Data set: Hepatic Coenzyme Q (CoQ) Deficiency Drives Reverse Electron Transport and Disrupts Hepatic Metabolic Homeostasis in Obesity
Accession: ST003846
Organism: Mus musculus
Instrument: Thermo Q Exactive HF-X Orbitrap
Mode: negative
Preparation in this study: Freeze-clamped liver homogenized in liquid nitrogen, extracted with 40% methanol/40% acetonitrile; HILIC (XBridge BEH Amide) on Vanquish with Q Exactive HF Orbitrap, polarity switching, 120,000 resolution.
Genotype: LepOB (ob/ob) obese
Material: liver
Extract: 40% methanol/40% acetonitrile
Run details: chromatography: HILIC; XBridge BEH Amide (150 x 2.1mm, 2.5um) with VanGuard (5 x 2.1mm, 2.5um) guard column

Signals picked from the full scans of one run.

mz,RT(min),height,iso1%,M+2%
148.907,4.59,1.8e4,-,-
236.916,4.59,1.6e4,-,-
136.991,4.59,1.4e4,-,-
311.975,4.61,3.5e4,-,-
156.001,4.61,2.4e4,-,-
246.981,4.61,1.6e4,-,-
158.993,4.61,1.6e4,-,-
112.988,4.61,1.3e4,-,-
155.947,4.64,1.7e4,-,-
263.013,4.64,1.4e4,-,-
376.968,4.66,4.0e4,-,-
181.966,4.66,2.6e4,-,-
269.964,4.66,2.1e4,-,-
236.953,4.66,2.0e4,-,-
120.017,4.66,1.8e4,-,-
254.961,4.66,1.7e4,-,-
458.971,4.66,1.5e4,-,-
416.961,4.66,1.4e4,-,-
173.958,4.68,6.5e4,14,-
232.925,4.68,5.0e4,-,-
182.922,4.68,4.1e4,-,-
305.023,4.68,4.0e4,-,-
328.006,4.68,2.9e4,-,-
460.143,4.68,2.9e4,-,-
195.906,4.68,2.6e4,-,-
272.883,4.68,2.4e4,-,-
711.995,4.68,2.3e4,-,-
523.965,4.68,2.3e4,-,-
604.990,4.68,2.3e4,-,-
126.905,4.68,2.1e4,-,-
539.996,4.68,1.9e4,-,-
207.927,4.68,1.5e4,-,-
393.978,4.68,1.4e4,-,-
121.014,4.68,1.4e4,-,-
410.009,4.68,1.4e4,-,-
338.999,4.68,1.3e4,-,-
475.003,4.68,1.3e4,-,-
96.970,4.68,1.3e4,-,-
254.015,4.71,2.3e4,-,-
127.001,4.71,1.7e4,-,-
141.109,4.71,1.6e4,-,-
566.993,4.71,1.4e4,-,-
124.033,4.73,1.4e5,-,-
393.000,4.73,3.4e4,-,-
142.998,4.75,2.6e4,-,-
140.925,4.75,2.1e4,-,-
81.046,4.75,1.5e4,-,-
226.013,4.75,1.3e4,-,-
206.943,4.75,1.3e4,-,-
134.779,4.75,1.2e4,-,-
123.983,4.77,1.3e5,-,-
148.044,4.77,1.3e5,-,-
288.014,4.77,8.9e4,-,-
208.935,4.77,4.1e4,-,-
141.048,4.77,3.4e4,-,-
419.996,4.77,2.5e4,-,-
533.979,4.77,1.4e4,-,-
187.101,4.77,1.3e4,-,-
389.106,4.77,1.2e4,-,-
208.985,4.80,1.2e5,-,-
119.976,4.80,8.7e4,-,-
180.943,4.80,2.4e4,-,-
157.872,4.82,5.3e4,-,-
123.949,4.82,1.8e4,-,-
468.986,4.82,1.5e4,-,-
235.954,4.82,1.5e4,-,-
176.949,4.84,5.7e4,-,-
377.946,4.84,4.7e4,-,-
376.950,4.84,2.4e4,-,-
234.921,4.84,1.6e4,-,-
453.927,4.84,1.5e4,-,-
156.943,4.84,1.4e4,-,-
84.009,4.86,7.0e4,-,-
340.020,4.86,6.9e4,-,-
301.964,4.86,2.8e4,-,-
124.066,4.86,2.3e4,-,-
198.990,4.86,2.2e4,-,-
127.001,4.86,1.8e4,-,-
257.974,4.86,1.6e4,-,-
299.977,4.86,1.3e4,-,-
124.083,4.90,7.2e4,-,-
300.968,4.90,2.4e4,-,-
690.013,4.92,2.9e4,-,-
500.004,4.92,2.8e4,-,-
640.983,4.92,1.9e4,-,-
837.011,4.92,1.5e4,-,-
852.977,4.92,1.4e4,-,-
342.016,4.92,1.4e4,-,-
259.970,4.92,1.3e4,-,-
180.924,4.94,1.3e5,-,-
364.000,4.94,1.2e5,14,-
166.029,4.94,8.8e4,-,-
428.993,4.94,7.2e4,-,-
298.972,4.94,6.8e4,-,-
564.997,4.94,6.3e4,-,-
493.987,4.94,4.9e4,-,-
182.922,4.94,4.7e4,-,-
196.025,4.94,4.6e4,-,-
435.010,4.94,4.3e4,-,-
357.940,4.94,3.9e4,-,-
370.017,4.94,3.5e4,-,-
224.804,4.94,2.9e4,-,-
272.003,4.94,2.9e4,-,-
386.983,4.94,2.7e4,-,-
683.996,4.94,2.6e4,-,-
510.996,4.94,2.5e4,-,-
815.029,4.94,2.4e4,-,-
575.990,4.94,2.3e4,-,-
139.026,4.94,2.3e4,-,-
451.976,4.94,2.2e4,-,-
96.009,4.94,2.2e4,-,-
250.021,4.94,2.0e4,-,-
241.217,4.94,1.9e4,-,-
830.993,4.94,1.9e4,-,-
311.118,4.94,1.9e4,-,-
285.990,4.94,1.9e4,-,-
213.016,4.94,1.8e4,-,-
171.958,4.94,1.7e4,-,-
131.071,4.94,1.6e4,-,-
139.916,4.94,1.5e4,-,-
355.003,4.94,1.3e4,-,-
359.936,4.94,1.3e4,-,-
155.033,4.94,1.2e4,-,-
221.985,4.94,1.2e4,-,-
456.995,4.94,1.2e4,-,-
168.030,4.94,1.2e4,-,-
182.032,4.96,1.4e5,-,-
221.906,4.96,9.6e4,-,-
353.007,4.96,7.8e4,-,-
119.976,4.96,3.4e4,-,-
123.953,4.96,2.7e4,-,-
304.980,4.96,2.7e4,-,-
140.987,4.96,2.3e4,-,-
279.931,4.96,2.3e4,-,-
124.062,4.96,2.2e4,-,-
123.951,4.96,1.6e4,-,-
648.044,4.96,1.4e4,-,-
304.035,4.96,1.3e4,-,-
123.957,4.98,1.1e5,-,-
123.985,4.98,3.7e4,-,-
705.978,4.98,2.9e4,-,-
362.096,4.98,1.3e4,-,-
223.904,5.00,5.3e4,-,-
124.024,5.00,2.5e4,-,-
123.880,5.03,2.7e4,-,-
123.818,5.03,2.5e4,-,-
123.993,5.03,2.5e4,-,-
124.136,5.03,2.3e4,-,-
80.965,5.03,2.2e4,-,-
523.029,5.03,2.1e4,-,-
487.142,5.03,1.9e4,-,-
126.029,5.03,1.8e4,-,-
128.007,5.03,1.7e4,-,-
225.901,5.03,1.6e4,-,-
123.975,5.03,1.4e4,-,-
124.041,5.03,1.4e4,-,-
115.004,5.03,1.4e4,-,-
186.923,5.03,1.3e4,-,-
124.058,5.06,9.8e4,-,-
361.092,5.06,9.4e4,-,-
123.667,5.06,4.1e4,-,-
124.350,5.06,3.8e4,-,-
123.946,5.06,3.7e4,-,-
138.020,5.06,1.7e4,-,-
210.960,5.06,1.4e4,-,-
125.977,5.06,1.3e4,-,-
558.980,5.08,5.6e4,-,-
749.083,5.08,2.7e4,-,-
348.986,5.08,1.7e4,-,-
809.012,5.08,1.6e4,-,-
662.013,5.08,1.5e4,-,-
123.425,5.08,1.3e4,-,-
521.033,5.10,1.3e5,14,-
499.051,5.10,1.3e5,16,17
543.015,5.10,8.9e4,-,-
293.176,5.10,6.0e4,-,-
88.040,5.10,6.0e4,-,-
81.953,5.10,5.5e4,-,-
668.030,5.10,4.6e4,-,-
771.065,5.10,4.1e4,-,-
396.019,5.10,4.0e4,-,-
286.978,5.10,3.6e4,-,-
793.047,5.10,3.5e4,-,-
126.905,5.10,3.1e4,-,-
135.971,5.10,2.7e4,-,-
598.973,5.10,2.1e4,-,-
545.011,5.10,2.0e4,-,-
918.061,5.10,2.0e4,-,-
305.074,5.10,1.6e4,-,-
413.980,5.10,1.5e4,-,-
205.833,5.10,1.5e4,-,-
128.002,5.10,1.5e4,-,-
208.015,5.10,1.3e4,-,-
347.113,5.10,1.3e4,-,-
221.105,5.10,1.2e4,-,-
411.984,5.12,1.1e5,-,-
124.083,5.12,8.9e4,-,-
646.048,5.12,5.2e4,-,-
624.066,5.12,4.3e4,-,-
536.998,5.12,3.7e4,-,-
